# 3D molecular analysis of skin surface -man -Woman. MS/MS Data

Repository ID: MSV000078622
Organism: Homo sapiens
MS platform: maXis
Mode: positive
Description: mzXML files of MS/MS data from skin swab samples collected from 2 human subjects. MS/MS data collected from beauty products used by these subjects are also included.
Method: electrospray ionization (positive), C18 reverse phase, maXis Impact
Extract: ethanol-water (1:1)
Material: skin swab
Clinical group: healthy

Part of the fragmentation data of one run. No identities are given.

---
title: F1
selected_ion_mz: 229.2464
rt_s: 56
mz: [114.9612,116.0694,117.0769,119.0877,128.9462,166.8591,167.1008,183.1151,201.0101,203.1711,204.9618,209.0613,210.0464,210.1964]
intensity: [0.482,0.311,0.289,0.333,0.289,0.341,0.430,1.000,0.319,0.341,0.519,0.319,0.378,0.348]

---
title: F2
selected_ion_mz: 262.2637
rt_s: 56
mz: [121.1025,130.0557,132.1023,134.1492,143.1066,146.0589,162.9295,188.0735,192.0124,198.1093,199.1104,205.0980,243.0304,244.1079]
intensity: [0.404,0.397,1.000,0.199,0.241,0.277,0.270,0.284,0.270,0.418,0.340,0.220,0.277,0.333]

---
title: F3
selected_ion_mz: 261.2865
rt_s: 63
mz: [120.0405,124.0741,132.1035,198.1146,199.0789,205.1211,243.2317,244.1138,245.0661,259.2226]
intensity: [0.598,0.439,1.000,0.463,0.476,0.622,0.500,0.500,0.476,0.463]

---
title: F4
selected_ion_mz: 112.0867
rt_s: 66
mz: [79.9646,92.0930,96.3260]
intensity: [0.886,1.000,0.857]

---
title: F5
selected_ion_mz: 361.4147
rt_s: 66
mz: [163.0738,175.1109,195.0817,199.0480,199.1799,203.0769,211.1430,216.0517,219.0805,230.1110,231.1130,250.0826,292.0776,326.1667]
intensity: [0.243,0.249,0.438,0.308,0.213,0.249,0.320,0.296,0.343,1.000,0.296,0.260,0.260,0.219]

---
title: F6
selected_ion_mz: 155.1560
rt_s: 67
mz: [83.0742,100.0205,100.0344,134.9358,139.0715,140.0686]
intensity: [0.102,1.000,0.612,0.367,0.714,0.939]

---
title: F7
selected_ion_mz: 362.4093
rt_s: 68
mz: [119.0787,136.9099,175.1058,188.0636,189.0731,205.0923,219.0452,219.0717,230.1053,232.1579,255.0489,316.9012,326.1704,347.2680]
intensity: [0.476,0.655,0.405,1.000,0.524,0.559,0.393,0.631,0.381,0.571,0.488,0.405,0.381,0.428]

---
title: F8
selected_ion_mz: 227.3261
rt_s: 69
mz: [101.9460,114.9613,118.0821,120.0818,132.0782,136.0777,140.9768,167.1236,168.0844,179.0296,183.1094,184.9888,211.1056,225.0970]
intensity: [0.367,0.291,0.342,0.393,0.291,0.402,0.410,0.453,0.436,0.316,1.000,0.299,0.479,0.385]

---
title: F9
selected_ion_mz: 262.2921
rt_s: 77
mz: [120.0771,125.1220,132.0989,133.0997,150.0602,169.0760,198.1167,211.9935,243.1098,245.0776,245.1150]
intensity: [0.746,1.000,0.765,0.961,0.706,0.490,0.765,1.000,0.746,0.628,0.392]

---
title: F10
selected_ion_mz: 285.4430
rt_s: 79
mz: [148.9896,182.1575,193.9961,202.1305,223.1333,225.2157,226.0496,226.2172,247.2395,248.2431,267.0581,279.1449,283.1384,283.1718]
intensity: [0.739,0.492,0.246,1.000,0.569,0.600,0.462,0.492,0.739,0.523,0.631,0.615,0.677,0.923]

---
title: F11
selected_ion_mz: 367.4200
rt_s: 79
mz: [140.9976,149.0139,168.9854,181.0849,184.1421,232.1512,239.0748,281.1698,291.0475,305.2670,308.9632,312.1857,318.1945,365.2616]
intensity: [0.642,0.368,0.358,0.443,0.500,0.349,0.321,0.321,0.462,0.425,0.387,0.519,0.340,1.000]

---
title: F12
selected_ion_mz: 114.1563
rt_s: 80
mz: [75.2757]
intensity: [1.000]

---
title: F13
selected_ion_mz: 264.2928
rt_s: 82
mz: [120.1078,133.0838,163.1525,175.0292,179.1039,207.0830,209.1267,221.0284,221.0846,237.0245,244.9876,245.0935,262.1313,262.1808]
intensity: [0.138,0.475,0.775,0.438,0.425,0.488,0.525,0.725,0.788,0.388,0.538,0.375,1.000,0.475]

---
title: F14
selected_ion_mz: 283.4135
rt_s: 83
mz: [112.0276,164.9846,170.1517,171.1394,183.1018,189.1606,221.0315,223.0952,225.2133,226.1309,235.9904,241.1412,243.2375,263.2485]
intensity: [0.575,0.621,0.586,1.000,0.540,0.552,0.598,0.540,0.494,0.517,0.563,0.609,0.586,0.506]

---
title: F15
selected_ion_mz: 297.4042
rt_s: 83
mz: [123.1095,146.9688,169.1229,183.0928,209.0665,219.1158,219.2160,231.1100,233.0074,257.2429,263.2388,277.1180,283.1826,295.1270]
intensity: [0.415,0.358,0.368,0.340,0.490,0.330,0.358,0.509,0.387,1.000,0.443,0.321,0.406,0.500]

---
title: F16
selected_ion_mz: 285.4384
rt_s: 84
mz: [109.1089,125.0954,131.0031,195.1205,200.8936,205.2203,215.7913,225.0966,233.1500,242.0843,244.9408,251.1644,283.1756,283.2928]
intensity: [0.628,0.639,1.000,0.442,0.419,0.442,0.582,0.419,0.430,0.570,0.546,0.535,0.477,0.511]

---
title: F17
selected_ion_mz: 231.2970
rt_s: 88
mz: [97.0617,116.0691,116.9602,118.0754,129.1084,132.0997,144.9495,145.9598,147.1111,155.0119,158.9959,194.9760,229.1448,229.1659]
intensity: [0.689,1.000,0.706,0.913,0.758,0.776,0.655,0.655,0.638,0.776,0.896,0.758,0.741,0.827]

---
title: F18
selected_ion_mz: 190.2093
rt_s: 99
mz: [90.9491,102.9469,119.9489,129.0634,132.9555,132.9715,137.9620,151.0029,166.9770,167.9735,167.9916,170.0118,171.9918]
intensity: [0.411,0.178,0.222,0.144,0.333,0.244,0.444,0.378,0.578,1.000,0.189,0.411,0.611]

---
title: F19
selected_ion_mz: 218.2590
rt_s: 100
mz: [112.9879,130.9987,156.0791,158.9609,163.1119,193.0029,196.0918]
intensity: [0.762,0.778,0.714,0.571,0.524,0.635,1.000]

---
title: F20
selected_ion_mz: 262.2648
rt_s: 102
mz: [75.9801,120.0926,130.0621,146.9712,159.0939,174.9872,209.1499,212.9539,214.9946,215.1313,219.1570,236.2503,243.1165,256.0570]
intensity: [0.571,0.587,0.714,0.539,1.000,0.571,0.651,0.841,0.571,0.714,0.746,0.905,0.571,0.683]

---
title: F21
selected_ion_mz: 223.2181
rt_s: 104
mz: [112.0277,140.0381,160.9895,163.0130,166.0783,180.9918,181.0829,182.9055,182.9676,185.0078,186.9588,207.1292,213.1313,221.0743]
intensity: [0.716,0.593,0.630,0.519,0.568,0.556,0.692,0.667,0.506,0.506,0.580,0.568,0.692,1.000]

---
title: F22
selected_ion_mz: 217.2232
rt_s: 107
mz: [95.0959,115.0510,128.9866,139.1800,144.0815,177.0226,183.1020,192.9921,198.1678,215.1958]
intensity: [0.780,0.900,0.740,0.680,0.820,0.940,0.980,0.620,1.000,0.400]

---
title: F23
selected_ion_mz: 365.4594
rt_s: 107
mz: [137.0684,159.0891,167.0664,170.9003,232.1490,281.1140,286.9859,288.1230,306.1518,321.1225,323.0339,347.1126,350.1740,363.2096]
intensity: [1.000,0.815,0.852,0.870,0.593,0.667,0.648,0.611,0.667,0.630,0.685,0.815,0.796,0.630]

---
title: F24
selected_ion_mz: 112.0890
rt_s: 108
mz: [81.8888,90.5038,93.5096]
intensity: [0.918,0.857,1.000]

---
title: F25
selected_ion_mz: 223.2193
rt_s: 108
mz: [160.9996,176.0709,183.0993,191.0043,198.1439,205.9739]
intensity: [0.756,1.000,0.889,0.778,0.111,0.333]

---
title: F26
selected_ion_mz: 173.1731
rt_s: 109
mz: [75.9022,112.0425,127.0707,155.1064,157.9967,158.1143,160.0417,169.9807]
intensity: [0.356,0.695,0.661,0.593,0.915,0.491,1.000,0.661]

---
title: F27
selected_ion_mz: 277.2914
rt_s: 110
mz: [122.9153,146.0633,164.8931,170.0662,175.0742,188.0731,205.0936,230.1280,231.1212,231.9548,233.0531,258.1789,259.0269,259.1678]
intensity: [0.534,0.420,0.500,0.488,0.647,0.579,1.000,0.534,0.511,0.341,0.568,0.477,0.363,0.318]

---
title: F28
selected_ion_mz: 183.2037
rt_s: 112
mz: [84.9562,97.9694,99.0457,126.9696,128.0750,137.0911,141.9586,155.1111,159.9709,165.0846,181.0744]
intensity: [0.472,0.509,0.377,0.425,0.340,0.434,1.000,0.500,0.340,0.349,0.387]

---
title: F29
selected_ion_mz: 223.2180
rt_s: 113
mz: [100.9319,110.0734,130.9964,141.9564,180.0693,180.2135,180.9059,204.9697,205.1691,221.0699]
intensity: [0.719,0.703,0.781,0.375,0.781,0.203,1.000,0.828,0.609,0.406]

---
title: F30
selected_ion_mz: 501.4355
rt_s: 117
mz: [123.0389,214.9505,246.1478,299.1490,348.8419,349.6600,381.2352,384.0103,393.9425,394.0570,411.1558,418.0473,483.7465,499.1805]
intensity: [0.700,0.750,0.500,0.583,0.683,0.617,0.534,0.650,0.817,0.650,0.534,0.717,0.633,1.000]

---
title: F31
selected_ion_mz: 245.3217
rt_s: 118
mz: [113.9821,114.0862,147.1137,174.0253,183.0952,183.9510,184.0401,189.1333,192.1195,199.1845,200.1307,201.0660,227.1915,229.1331]
intensity: [0.746,0.661,0.729,0.915,0.678,0.813,1.000,0.661,0.966,0.848,0.644,0.627,0.881,0.763]

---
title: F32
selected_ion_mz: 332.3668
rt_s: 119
mz: [96.1017,108.0227,113.9778,132.0622,137.0567,167.0712,168.0766,186.1163,196.2118,198.1200,214.1113,284.1747,296.2652,316.1173]
intensity: [0.405,0.388,0.430,0.438,0.446,1.000,0.463,0.413,0.438,0.521,0.372,0.546,0.372,0.446]

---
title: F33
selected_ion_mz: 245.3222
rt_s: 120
mz: [108.0642,121.0651,160.1324,160.9568,170.0586,172.9850,183.0941,184.1105,188.9120,199.1811,201.1227,202.9497,222.9441,243.2876]
intensity: [0.800,0.899,0.880,0.860,0.939,1.000,0.880,0.979,0.899,0.840,0.840,0.820,0.919,1.000]

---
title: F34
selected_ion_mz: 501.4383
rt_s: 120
mz: [130.0828,137.0592,215.1435,223.0956,227.1348,241.1478,289.0629,296.0430,303.1237,311.1227,382.2116,393.8760,498.3903,499.8839]
intensity: [0.680,0.820,0.640,0.740,1.000,1.000,0.800,0.700,0.820,0.840,0.680,0.820,0.960,0.960]

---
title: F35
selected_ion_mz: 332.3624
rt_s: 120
mz: [120.0776,129.1080,146.0660,179.0325,201.0014,215.0734,225.0406,240.1323,288.0962,313.1712,315.9460,316.8422,317.2241,322.1550]
intensity: [0.743,0.833,0.879,0.773,0.925,0.728,0.682,0.697,0.728,1.000,0.833,0.833,0.818,0.803]

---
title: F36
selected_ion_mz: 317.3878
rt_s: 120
mz: [130.0646,173.1499,182.1127,182.9998,199.1747,216.1252,219.1280,229.0460,229.0882,274.1620,275.0522,283.1262,315.0943,315.2673]
intensity: [0.548,0.629,0.709,0.709,0.580,0.580,0.790,1.000,0.629,0.580,0.629,0.645,0.758,0.564]

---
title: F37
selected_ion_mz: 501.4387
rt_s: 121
mz: [123.0458,129.1066,144.0769,217.1034,246.1857,291.0794,333.1652,338.1046,368.1641,394.9549,431.1805,455.1335,471.1048,496.5309]
intensity: [0.700,0.616,0.633,0.667,0.734,1.000,0.916,0.633,0.683,0.683,0.633,0.700,0.750,0.850]

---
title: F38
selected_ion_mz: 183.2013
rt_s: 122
mz: [97.9651,99.0440,123.0921,124.1075,125.0592,137.1000,153.0526,154.0601,156.9507,159.9638,165.0908,179.0379,181.0456,181.0965]
intensity: [0.577,0.301,0.215,0.270,0.301,0.239,0.319,1.000,0.344,0.411,0.276,0.294,0.190,0.245]

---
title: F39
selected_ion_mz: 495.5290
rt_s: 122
mz: [129.0953,139.8547,185.0769,186.0844,197.0827,207.0607,263.1006,300.0863,317.1250,347.1428,363.1152,400.8928,401.2235,482.0160]
intensity: [0.522,0.478,1.000,0.598,0.554,0.478,0.446,0.522,0.815,0.446,0.522,0.522,0.478,0.576]

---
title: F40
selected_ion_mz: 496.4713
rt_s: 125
mz: [185.0795,210.0896,227.0871,294.1087,295.0786,317.1143,317.1535,347.1284,400.1444,407.1846,437.1135,475.2429,489.8720,491.9529]
intensity: [1.000,0.533,0.647,0.486,0.514,0.533,0.486,0.762,0.514,0.476,0.505,0.505,0.552,0.476]

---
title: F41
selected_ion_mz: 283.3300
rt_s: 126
mz: [191.1785,193.0788,199.0184,199.1194,203.0583,211.0692,223.0938,243.2297,246.0961,247.0929,247.1961,247.2493,251.1473,260.0445]
intensity: [0.783,0.684,0.667,0.817,0.717,0.767,0.817,0.717,0.733,1.000,0.750,0.783,0.684,1.000]

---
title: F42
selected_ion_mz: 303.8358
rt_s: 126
mz: [137.0589,139.0376,154.0819,161.0585,169.0567,188.0796,198.0399,200.1230,218.1228,241.0531,245.1263,273.1119,284.1998,302.2111]
intensity: [1.000,0.189,0.208,0.223,0.185,0.196,0.193,0.174,0.193,0.211,0.193,0.185,0.174,0.170]

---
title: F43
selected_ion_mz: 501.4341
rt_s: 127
mz: [198.0543,252.1358,268.1644,299.1444,299.1685,323.1471,351.0110,375.1592,393.8588,427.2422,441.1020,469.1058,482.2942,489.9451]
intensity: [0.800,0.800,0.746,0.746,0.709,1.000,0.855,0.873,0.746,0.709,0.782,0.836,0.691,0.636]

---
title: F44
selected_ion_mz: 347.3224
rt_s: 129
mz: [125.0570,137.0576,156.0804,165.0528,185.0795,186.0788,201.1233,211.0435,227.0942,234.0910,256.0687,261.1177,329.1659,329.2158]
intensity: [0.435,0.153,0.193,0.186,1.000,0.256,0.183,0.189,0.189,0.199,0.156,0.193,0.173,0.156]

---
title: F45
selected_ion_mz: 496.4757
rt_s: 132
mz: [115.0348,139.0424,145.0587,154.0614,155.0704,167.0735,174.1921,185.0767,209.0798,281.1055,317.1273,338.1580,347.1278,405.1095]
intensity: [0.245,0.250,0.245,0.665,0.261,0.261,0.239,1.000,0.309,0.271,0.415,0.314,0.261,0.250]

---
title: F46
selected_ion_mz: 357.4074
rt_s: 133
mz: [128.0739,163.0759,181.0519,195.0971,197.0764,197.1200,217.0928,221.1397,229.1136,241.1090,268.1251,305.0580,338.3332,350.8243]
intensity: [0.420,0.610,1.000,0.450,0.870,0.460,0.400,0.550,0.420,0.520,0.510,0.470,0.400,0.740]

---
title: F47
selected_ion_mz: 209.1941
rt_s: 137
mz: [95.0836,111.0826,121.0613,136.0901,142.9809,161.1242,166.9805,169.0490,187.0469,190.9640,201.1180,207.0616,207.1046,207.1360]
intensity: [1.000,0.909,0.873,0.800,0.709,0.636,0.782,0.709,0.981,0.618,0.636,0.836,0.690,0.945]

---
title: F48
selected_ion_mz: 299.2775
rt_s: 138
mz: [95.0906,143.1142,151.1456,157.9726,200.1879,203.1860,257.2469,259.0586,260.9630,268.0647,277.0665,285.0357,287.1459,288.1921]
intensity: [0.405,0.413,0.380,0.380,0.413,0.380,0.463,0.661,0.388,1.000,0.446,0.430,0.397,0.504]

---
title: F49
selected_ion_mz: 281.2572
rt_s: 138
mz: [130.0697,144.8379,155.0873,181.0837,197.0750,219.0510,220.0223,223.0895,232.0591,247.2399,258.0493,261.2008,263.2436,265.1064]
intensity: [0.928,0.946,1.000,0.837,0.800,1.000,0.709,0.818,0.891,0.727,0.800,0.800,0.837,0.891]

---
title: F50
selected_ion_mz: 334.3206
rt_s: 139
mz: [104.0547,122.0374,126.0104,137.0616,160.0903,167.0674,188.0721,194.7856,201.1179,203.1065,259.0635,274.0741,305.0958,329.6998]
intensity: [0.333,0.311,0.356,0.616,0.266,1.000,0.836,0.271,0.458,0.277,0.356,0.277,0.294,0.294]

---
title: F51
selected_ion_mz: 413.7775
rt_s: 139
mz: [94.0785,228.1354,231.0569,279.0621,304.0748,305.1479,327.1609,362.1844,396.6903,398.2294,399.2068,406.1543,407.8845,408.1739]
intensity: [0.887,0.726,0.726,0.791,0.758,0.822,0.822,0.742,0.758,0.839,0.791,1.000,0.774,0.936]

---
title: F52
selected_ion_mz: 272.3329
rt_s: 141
mz: [116.0245,165.9125,165.9997,167.0678,187.0631,191.0519,197.1169,204.1201,229.0650,244.1273,253.1662,254.2628,262.2534,270.1845]
intensity: [0.968,0.710,0.613,0.613,1.000,0.806,0.710,0.790,0.887,0.806,0.774,0.645,0.855,0.742]

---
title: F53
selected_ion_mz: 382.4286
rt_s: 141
mz: [120.0759,165.0602,175.0883,223.1292,237.0077,270.1812,303.1491,322.2527,344.1622,365.2049,366.1676,373.8799,374.1416,375.9681]
intensity: [0.778,0.730,0.699,0.762,0.810,0.730,0.762,0.778,1.000,0.714,0.857,0.905,0.889,0.921]

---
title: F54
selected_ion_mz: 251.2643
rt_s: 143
mz: [85.9479,121.0391,122.9621,144.0819,147.0418,151.0696,167.0289,176.0608,188.0928,213.0767,222.7485,235.0325,249.1012,249.1358]
intensity: [0.723,0.796,0.741,0.611,0.556,0.741,1.000,1.000,0.852,0.667,0.574,0.408,0.648,0.593]

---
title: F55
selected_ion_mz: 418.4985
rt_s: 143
mz: [120.0625,159.0368,171.0282,199.0516,245.0790,257.1337,269.9812,325.8374,331.1350,348.0372,378.2471,390.1460,401.2332,416.2387]
intensity: [0.449,0.430,0.467,0.439,0.467,0.430,0.439,0.439,0.477,0.523,0.496,0.458,1.000,0.430]

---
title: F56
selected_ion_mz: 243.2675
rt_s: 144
mz: [107.0945,132.9673,153.0913,163.1075,167.1039,169.1154,183.0998,197.1231,211.1336,226.1234,227.1682,229.2182,241.1050,241.1417]
intensity: [0.419,0.514,0.438,0.419,0.467,0.457,0.448,0.714,1.000,0.419,0.543,0.448,0.505,0.819]

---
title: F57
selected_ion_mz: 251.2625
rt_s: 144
mz: [103.1309,108.0809,133.0613,146.0637,161.9836,167.0442,167.9945,188.0272,208.0700,210.1387,220.7424,233.1175,249.0760,249.1120]
intensity: [0.623,0.830,0.830,0.925,0.755,0.887,0.641,0.811,0.981,0.811,0.660,0.623,1.000,0.792]

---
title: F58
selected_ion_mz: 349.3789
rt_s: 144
mz: [129.0547,132.0419,136.9545,140.0831,146.0854,179.0407,185.0460,188.0818,189.0654,253.1339,261.2741,274.0766,292.1466,303.1830]
intensity: [0.809,0.698,0.714,0.873,1.000,0.825,0.682,0.682,0.746,0.952,0.714,0.730,0.730,0.730]

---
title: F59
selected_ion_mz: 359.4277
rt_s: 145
mz: [87.1065,101.0782,166.0582,171.0801,176.1029,183.0997,193.1446,228.1335,231.1198,234.0938,251.1434,260.1560,306.6818,340.7076]
intensity: [0.587,0.533,0.511,0.620,0.630,0.522,0.587,1.000,0.554,0.598,0.707,0.641,0.587,0.630]

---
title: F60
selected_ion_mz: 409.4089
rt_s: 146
mz: [139.0395,212.1193,241.0370,253.1340,261.1520,268.0785,275.0329,278.1070,329.0995,331.2218,347.1801,358.8476,385.6627,407.2408]
intensity: [0.662,0.853,1.000,0.603,0.618,0.647,0.647,0.735,0.603,0.721,0.588,0.647,0.735,0.632]
